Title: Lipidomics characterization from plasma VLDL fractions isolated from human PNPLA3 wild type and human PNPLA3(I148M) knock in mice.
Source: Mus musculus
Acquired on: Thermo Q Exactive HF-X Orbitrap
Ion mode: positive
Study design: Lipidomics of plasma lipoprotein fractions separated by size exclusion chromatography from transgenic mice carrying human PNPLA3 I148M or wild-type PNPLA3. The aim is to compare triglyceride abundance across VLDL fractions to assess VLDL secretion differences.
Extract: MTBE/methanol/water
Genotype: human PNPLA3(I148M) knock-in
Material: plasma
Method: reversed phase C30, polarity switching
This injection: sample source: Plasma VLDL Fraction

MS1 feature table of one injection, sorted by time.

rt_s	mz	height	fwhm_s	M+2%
897	277.2020	1.2e5	14	-
898	744.6731	1.2e5	21	-
899	343.2457	1.1e5	8	-
900	381.3404	1.1e5	32	-
900	605.5989	1.1e5	4	-
901	785.2337	1.2e5	4	-
902	532.5303	1.6e5	29	-
902	720.6141	1.4e5	5	-
902	295.2129	1.3e5	27	-
903	774.6018	1.8e5	18	-
903	836.6178	1.7e5	12	-
903	714.6594	1.3e5	32	-
904	776.5590	2.4e5	6	-
904	267.1930	1.2e5	37	-
904	665.4609	1.1e5	12	-
904	291.2537	1.1e5	30	-
905	211.0926	2.4e5	148	-
906	356.9093	1.2e5	64	-
906	551.2409	1.1e5	37	-
907	494.4765	1.0e5	14	-
908	203.1504	1.4e5	159	-
908	343.2458	1.0e5	12	-
909	235.1916	1.1e5	10	-
910	268.1021	1.2e5	53	-
911	429.3189	1.3e5	45	-
911	414.2697	1.1e5	49	-
911	266.1476	1.1e5	12	-
911	574.5407	1.0e5	6	-
912	660.5566	2.0e5	7	-
912	720.5902	1.5e5	15	-
913	227.1869	2.4e5	470	-
915	786.6847	1.2e5	5	-
915	432.2384	1.1e5	18	-
916	825.6204	1.3e5	8	-
916	246.1202	1.1e5	23	-
917	746.6063	3.0e5	18	-
917	216.1456	1.2e5	20	-
917	235.1915	1.2e5	23	-
917	233.1536	1.2e5	39	-
917	665.6008	1.2e5	13	-
917	337.1603	1.1e5	17	-
917	430.3642	1.1e5	17	-
917	341.2298	1.0e5	29	-
917	496.3851	1.3e5	118	-
917	227.2118	1.1e5	9	-
918	824.6172	2.2e5	12	-
919	716.5525	1.8e5	108	-
919	405.1256	1.5e5	72	-
919	372.2802	1.1e5	38	-
919	344.0471	1.0e5	7	-
920	266.1384	1.1e5	11	-
920	758.5697	1.0e5	20	-
921	226.0121	1.1e5	13	-
923	605.5987	1.3e5	43	-
923	281.1599	1.2e5	22	-
924	778.5756	2.9e5	8	-
925	1011.9075	1.3e5	4	-
928	546.2855	1.3e5	30	-
928	305.1571	1.2e5	11	-
928	786.6854	1.2e5	4	-
928	698.2557	1.1e5	4	-
928	249.1462	1.1e5	11	-
930	752.5598	1.2e5	5	-
931	838.6331	1.2e5	4	-
931	331.2091	1.1e5	33	-
931	335.2191	1.1e5	21	-
931	275.2775	1.0e5	18	-
932	550.5393	1.5e5	177	-
933	279.1574	1.3e5	70	-
933	790.5891	1.2e5	34	-
933	321.2643	1.1e5	9	-
934	226.1743	5.3e5	438	-
935	641.5121	2.6e5	7	-
935	610.5412	2.2e5	6	-
935	551.2408	1.1e5	7	-
935	667.6632	1.0e5	8	-
936	521.4546	1.5e5	11	-
936	428.3886	1.4e5	22	-
936	796.6222	1.3e5	11	-
936	249.1556	1.2e5	26	-
936	263.1866	1.1e5	17	-
939	341.1571	1.1e5	34	-
939	210.0854	1.1e5	10	-
939	271.1765	1.3e5	47	-
939	302.2336	1.2e5	5	-
939	227.2117	1.1e5	10	-
940	1011.9070	2.6e5	11	-
940	291.2536	1.3e5	27	-
940	281.1598	1.2e5	40	-
940	251.1253	1.2e5	69	-
941	1033.8891	1.8e5	11	-
941	274.2015	1.5e5	233	-
941	281.1722	1.4e5	142	-
942	549.5362	3.2e5	196	-
942	432.2386	1.1e5	11	-
943	313.9963	1.1e5	14	-
944	277.2021	1.3e5	45	-
944	378.3213	1.2e5	46	-
944	293.2087	1.2e5	60	-
945	421.3519	1.4e5	71	-
945	266.1477	1.1e5	11	-
945	372.2803	1.1e5	12	-
946	335.2191	1.2e5	19	-
946	392.2879	1.2e5	54	-
946	487.3610	1.2e5	12	-
947	754.5754	1.8e5	6	-
947	210.0986	1.1e5	19	-
947	762.6011	4.7e5	13	-
947	659.6301	2.4e5	11	-
948	641.5984	3.9e5	9	-
948	209.1649	1.1e5	41	-
949	365.1925	1.1e5	17	-
950	658.6251	4.9e5	11	-
950	759.6384	3.4e5	10	-
950	621.6296	2.4e5	10	-
950	643.6110	1.9e5	8	-
951	665.5987	1.4e5	31	-
951	233.1536	1.3e5	52	-
951	730.6600	1.2e5	9	-
951	413.3240	1.2e5	17	-
951	246.2427	1.1e5	10	-
951	337.1378	1.0e5	11	-
952	813.6762	1.7e5	8	-
953	632.5828	1.5e5	10	-
953	267.1930	1.4e5	67	-
953	265.1772	1.3e5	10	-
954	551.2409	1.3e5	19	-
954	293.2087	1.3e5	11	-
954	227.2117	1.1e5	17	-
955	790.6239	4.1e5	11	-
955	689.6436	1.4e5	11	-
955	414.2698	1.3e5	56	-
955	409.1982	1.3e5	8	-
955	235.1184	1.1e5	18	-
956	570.5474	2.7e5	6	-
956	299.2581	2.6e5	6	-
956	726.6104	1.4e5	18	-
956	251.2231	1.3e5	59	-
956	285.1921	1.2e5	6	-
956	390.2980	1.0e5	9	-
957	346.3331	2.9e5	6	-
957	338.1079	1.7e5	282	-
957	786.6863	1.7e5	13	-
957	759.6742	1.3e5	6	-
957	770.6909	1.2e5	18	-
957	604.5796	1.2e5	4	-
957	723.5195	1.2e5	11	-
957	747.5236	1.1e5	19	-
957	725.6883	1.1e5	6	-
957	266.2227	1.1e5	9	-
958	408.3323	1.5e5	105	-
958	488.5043	1.3e5	19	-
958	476.3069	1.2e5	10	-
958	748.5217	1.1e5	11	-
959	987.8938	1.3e5	18	-
959	340.3321	1.1e5	6	-
959	263.1494	1.1e5	25	-
960	751.6327	1.4e5	13	-
960	216.1457	1.3e5	33	-
960	221.1013	1.2e5	66	-
962	337.1381	1.2e5	15	-
962	744.6742	1.1e5	7	-
962	432.2386	1.1e5	15	-
963	578.5706	1.3e5	39	-
964	578.6605	1.6e5	4	-
964	229.1047	1.5e5	40	-
965	214.0499	2.2e5	343	-
965	838.6322	1.8e5	8	-
966	601.4727	1.3e5	9	-
966	228.1169	1.2e5	32	-
966	392.2880	1.2e5	8	-
966	754.6178	1.1e5	6	-
966	302.3053	1.0e5	11	-
967	279.1575	1.3e5	14	-
967	277.2020	1.1e5	10	-
969	224.1502	1.6e5	365	-
969	241.0696	1.5e5	97	-
969	546.2858	1.3e5	25	-
969	293.1970	1.1e5	15	-
969	430.3642	1.0e5	17	-
969	785.6539	4.2e5	11	-
969	381.1494	1.3e5	6	-
970	859.2526	1.9e5	4	-
971	405.1257	1.2e5	23	-
972	535.5025	1.9e5	266	-
972	264.1811	1.3e5	19	-
972	340.3323	1.2e5	40	-
972	790.5886	1.1e5	26	-
973	587.5496	5.1e5	9	-
973	249.1558	1.2e5	9	-
973	266.1384	1.1e5	6	-
974	327.2019	1.1e5	18	-
974	287.1827	1.0e5	20	-
975	668.6180	1.3e5	76	-
975	263.1867	1.1e5	8	-
975	343.2458	1.1e5	13	-
975	313.2350	1.0e5	10	-
976	207.1493	1.2e5	41	-
976	714.6585	1.0e5	6	-
976	220.9346	1.5e5	104	-
